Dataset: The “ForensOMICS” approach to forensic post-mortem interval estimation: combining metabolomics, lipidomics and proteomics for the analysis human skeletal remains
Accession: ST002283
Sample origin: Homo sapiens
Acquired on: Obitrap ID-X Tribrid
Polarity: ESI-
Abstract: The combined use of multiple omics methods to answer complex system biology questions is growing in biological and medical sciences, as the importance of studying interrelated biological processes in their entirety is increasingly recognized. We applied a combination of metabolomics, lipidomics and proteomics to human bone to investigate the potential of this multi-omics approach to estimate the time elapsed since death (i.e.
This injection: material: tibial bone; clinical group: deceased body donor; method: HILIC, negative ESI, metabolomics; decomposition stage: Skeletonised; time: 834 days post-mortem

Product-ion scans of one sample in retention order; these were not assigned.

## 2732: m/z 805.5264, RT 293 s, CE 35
112.985:100
122.906:8
148.054:8
224.819:10
296.717:11
372.454:11
422.510:11
490.434:10
627.518:72
759.616:19

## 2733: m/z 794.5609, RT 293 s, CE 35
97.880:55
179.043:87
241.869:100
332.685:87
338.353:91
415.832:87

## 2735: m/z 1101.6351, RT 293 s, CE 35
203.082:8
207.265:8
323.827:8
527.368:9
536.248:19
725.330:10
922.527:9
1021.629:24
1065.658:100
1069.615:8

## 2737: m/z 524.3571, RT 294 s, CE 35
174.882:83
235.937:83
360.061:100
448.250:87
455.438:93
496.224:94

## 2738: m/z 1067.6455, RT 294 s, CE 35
140.933:21
142.029:22
142.111:21
182.827:23
240.243:29
318.927:28
352.269:29
672.736:27
800.384:28
1031.675:100

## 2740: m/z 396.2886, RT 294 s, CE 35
116.050:39
173.399:2
173.408:7
396.289:100

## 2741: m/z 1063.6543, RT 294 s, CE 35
107.931:7
122.979:9
125.167:7
125.854:8
139.048:8
237.260:10
319.872:11
344.379:10
1017.640:100

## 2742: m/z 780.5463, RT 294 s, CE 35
134.835:17
139.139:20
159.164:20
178.973:20
197.082:20
217.231:21
422.393:21
717.552:43
734.572:46
780.542:100

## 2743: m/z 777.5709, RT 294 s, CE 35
130.086:8
168.113:7
186.123:6
391.331:4
425.275:5
474.404:28
492.415:28
522.424:27
692.536:12
731.565:100

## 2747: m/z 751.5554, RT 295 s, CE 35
128.918:23
265.209:24
301.292:27
309.172:27
451.733:26
466.401:28
496.408:26
630.223:27
664.957:29
705.551:100

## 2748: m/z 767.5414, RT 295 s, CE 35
95.114:4
173.121:5
206.133:6
474.404:36
492.414:25
522.426:12
610.971:8
721.524:47
731.566:100
767.542:57

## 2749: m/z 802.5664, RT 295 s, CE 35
100.933:6
168.113:9
400.036:6
430.707:6
488.420:29
506.390:6
506.431:36
535.007:6
536.440:11
717.550:100

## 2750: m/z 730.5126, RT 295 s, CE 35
100.934:28
158.976:34
462.288:71
463.411:27
552.337:54
594.384:29
684.436:67
692.543:100
694.548:18
730.519:62

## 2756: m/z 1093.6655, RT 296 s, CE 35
141.070:7
169.009:8
420.267:8
430.667:8
435.524:9
550.261:14
691.340:13
1013.662:38
1057.690:100
1093.666:17

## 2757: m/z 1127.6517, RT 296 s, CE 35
178.122:19
369.802:25
644.142:24
682.856:20
892.930:21
913.222:23
939.038:23
1047.651:41
1091.677:100
1100.252:23

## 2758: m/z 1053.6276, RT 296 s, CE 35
190.175:10
204.840:12
294.111:11
310.271:12
315.922:11
333.807:11
601.753:13
644.392:12
1017.642:100
1031.071:13

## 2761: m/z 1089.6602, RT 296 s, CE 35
115.965:3
137.906:2
236.962:2
242.116:3
554.238:3
669.126:2
711.480:4
876.555:5
914.595:5
1043.654:100

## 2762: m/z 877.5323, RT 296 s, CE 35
99.925:4
100.933:78
115.920:39
122.891:3
128.075:3
158.974:100
193.017:4
356.929:4
401.940:4
699.561:5

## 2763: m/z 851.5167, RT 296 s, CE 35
100.933:71
115.920:32
158.974:100
176.941:5
190.822:5
225.182:6
327.111:8
688.262:7
733.809:7
781.806:7

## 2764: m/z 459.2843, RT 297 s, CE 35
158.975:30
186.928:100
186.937:41
187.083:23
248.120:21
253.804:20
254.915:80
322.902:50
344.895:21
381.703:25

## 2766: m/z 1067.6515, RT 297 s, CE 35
214.118:5
418.207:8
550.265:11
691.343:6
735.367:4
969.639:6
987.648:49
1006.120:4
1031.674:100
1067.648:7

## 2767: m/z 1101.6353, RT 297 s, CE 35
141.127:10
222.239:13
399.354:13
453.019:13
536.251:25
769.001:15
1021.628:33
1065.657:100
1082.098:13

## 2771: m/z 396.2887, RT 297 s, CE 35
116.050:36
191.945:1
396.289:100

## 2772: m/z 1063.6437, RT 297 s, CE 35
113.074:2
236.102:5
365.160:3
425.181:2
554.239:5
556.407:3
685.466:7
697.334:5
850.544:6
1017.638:100

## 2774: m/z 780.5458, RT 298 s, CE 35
110.855:22
111.123:20
175.844:31
376.002:34
387.997:38
388.029:33
503.118:38
649.028:35
717.549:68
780.545:100

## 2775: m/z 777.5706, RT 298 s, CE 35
130.087:5
297.286:5
372.021:5
425.275:6
443.181:5
474.404:35
492.415:27
522.424:19
692.541:8
731.565:100

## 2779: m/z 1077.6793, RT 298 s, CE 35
172.107:5
216.201:4
298.312:4
418.209:8
550.267:5
691.342:10
735.370:6
788.547:5
987.649:36
1031.674:100

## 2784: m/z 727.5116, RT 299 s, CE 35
112.985:12
116.071:10
284.743:7
380.357:6
462.408:38
480.419:39
510.426:8
691.540:100
691.599:8
727.517:53

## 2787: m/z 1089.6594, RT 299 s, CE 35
115.965:3
236.102:4
365.160:2
554.235:4
582.424:3
697.333:5
711.479:3
876.558:3
914.599:4
1043.654:100

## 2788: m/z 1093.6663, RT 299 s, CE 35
331.116:4
418.208:7
432.222:5
550.264:6
649.334:6
691.344:8
995.652:6
1013.665:46
1057.690:100
1093.669:5

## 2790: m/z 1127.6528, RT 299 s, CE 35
117.094:37
219.104:53
330.028:58
357.068:61
444.225:53
642.159:58
974.939:62
1091.678:100

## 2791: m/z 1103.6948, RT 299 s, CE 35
418.207:11
476.889:7
550.265:14
588.313:7
691.341:12
782.140:9
1013.665:34
1057.689:100
1065.660:9
1067.891:7

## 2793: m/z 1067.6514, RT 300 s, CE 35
164.071:4
172.108:4
418.207:15
550.263:8
691.345:7
735.369:5
969.635:5
987.650:42
1031.675:100
1067.654:5

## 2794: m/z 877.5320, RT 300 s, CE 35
100.933:79
115.920:45
158.974:100
170.984:6
319.811:6
325.871:6
429.349:6
437.188:7
585.985:7
806.028:6

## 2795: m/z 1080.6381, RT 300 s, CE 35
129.031:11
177.213:12
362.047:16
435.366:16
547.761:20
697.518:16
1000.655:29
1017.640:30
1044.664:100

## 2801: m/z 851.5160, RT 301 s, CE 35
100.933:67
115.920:50
158.974:100
268.900:43
291.359:47
308.948:55
410.060:46
550.551:50
575.869:57
592.515:54

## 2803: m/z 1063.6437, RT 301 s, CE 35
113.074:4
236.103:4
365.161:5
554.237:5
556.410:4
685.467:5
850.548:5
888.575:4
1017.638:100
1017.760:3

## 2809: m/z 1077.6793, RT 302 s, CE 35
385.141:5
418.206:9
522.665:5
536.248:7
691.344:7
825.928:5
969.630:6
987.649:38
1031.674:100
1049.781:5

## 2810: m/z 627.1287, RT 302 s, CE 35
225.190:8
250.006:96
251.014:29
276.992:34
295.306:10
438.063:57
439.071:17
465.051:13
580.529:11
627.130:100

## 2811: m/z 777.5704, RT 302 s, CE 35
122.876:73
171.123:82
254.808:78
260.274:95
305.985:88
352.052:92
517.009:89
647.877:100
694.065:93
725.508:88

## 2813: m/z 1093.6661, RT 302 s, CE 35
122.853:7
261.136:7
274.164:8
408.135:9
418.208:10
593.232:8
864.886:7
1013.665:54
1057.690:100
1093.655:10

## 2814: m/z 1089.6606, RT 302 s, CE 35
195.781:4
225.054:5
393.870:5
608.939:6
697.327:7
711.478:7
826.021:5
911.766:6
1029.581:5
1043.655:100

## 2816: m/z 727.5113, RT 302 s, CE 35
112.985:52
124.142:47
130.873:40
203.141:39
398.155:37
442.482:46
459.328:38
462.407:57
691.539:100
727.512:56

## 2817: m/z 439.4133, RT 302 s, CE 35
122.931:31
171.138:46
199.169:71
334.687:38
439.413:100

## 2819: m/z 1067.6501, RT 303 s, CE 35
358.349:4
418.207:8
536.250:4
550.264:4
629.661:4
795.168:4
969.642:5
987.648:46
1031.673:100
1067.652:6

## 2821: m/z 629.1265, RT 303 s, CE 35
199.032:13
212.774:12
252.003:100
253.010:22
278.990:17
364.330:12
440.061:56
469.478:12
472.074:12
629.127:94

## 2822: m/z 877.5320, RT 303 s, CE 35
100.933:71
101.933:13
115.920:39
120.961:17
131.866:14
158.974:100
159.975:21
696.342:21
778.017:26
828.557:20

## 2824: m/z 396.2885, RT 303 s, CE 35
97.052:11
116.050:27
158.919:10
191.945:20
206.166:10
396.288:100

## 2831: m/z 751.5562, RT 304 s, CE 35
116.071:7
186.123:7
397.242:7
481.417:12
482.421:8
488.418:29
506.430:36
536.440:7
707.555:60
717.550:100

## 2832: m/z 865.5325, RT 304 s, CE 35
100.933:91
115.920:53
158.974:100
166.125:6
222.971:7
352.052:7
658.439:6
680.812:7
779.350:6
830.667:7

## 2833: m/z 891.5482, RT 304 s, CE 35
100.933:69
115.920:42
124.045:6
158.974:100
163.869:5
259.946:5
506.288:7
728.798:6
851.134:6
863.818:7

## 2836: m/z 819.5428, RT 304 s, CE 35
89.027:4
99.122:4
103.057:4
112.985:100
310.961:8
397.912:9
417.730:9
464.081:10
705.548:14

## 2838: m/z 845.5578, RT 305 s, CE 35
112.985:100
131.835:6
134.927:9
153.123:7
174.010:8
183.186:8
199.821:8
201.848:8
731.567:15

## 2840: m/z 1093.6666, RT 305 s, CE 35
122.890:24
184.880:22
246.825:23
250.728:20
307.075:27
467.248:24
1013.665:43
1057.690:100
1084.886:30

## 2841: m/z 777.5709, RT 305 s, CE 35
116.071:5
168.113:6
412.262:3
488.420:10
489.423:25
506.430:10
507.433:22
536.441:4
537.444:11
732.569:100

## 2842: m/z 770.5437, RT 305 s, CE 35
168.113:7
186.123:8
392.187:6
488.420:16
489.422:30
506.431:7
507.434:25
732.569:100
734.574:19
770.550:67

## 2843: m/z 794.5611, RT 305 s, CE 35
86.042:8
90.056:9
95.036:9
118.928:12
201.818:16
396.798:20
620.554:19
731.565:67
794.562:100

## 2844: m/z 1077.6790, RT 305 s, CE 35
190.970:12
204.231:15
212.780:13
308.822:16
601.299:14
875.655:18
987.649:29
1031.672:100
1069.168:16

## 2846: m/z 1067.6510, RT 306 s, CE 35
164.071:8
204.917:11
287.771:10
421.341:8
443.818:8
612.002:8
635.209:11
771.048:11
987.649:46
1031.675:100

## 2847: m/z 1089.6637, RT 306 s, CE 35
132.084:14
164.062:16
213.942:17
233.865:16
241.832:17
336.976:18
900.223:19
998.367:22
1043.654:100
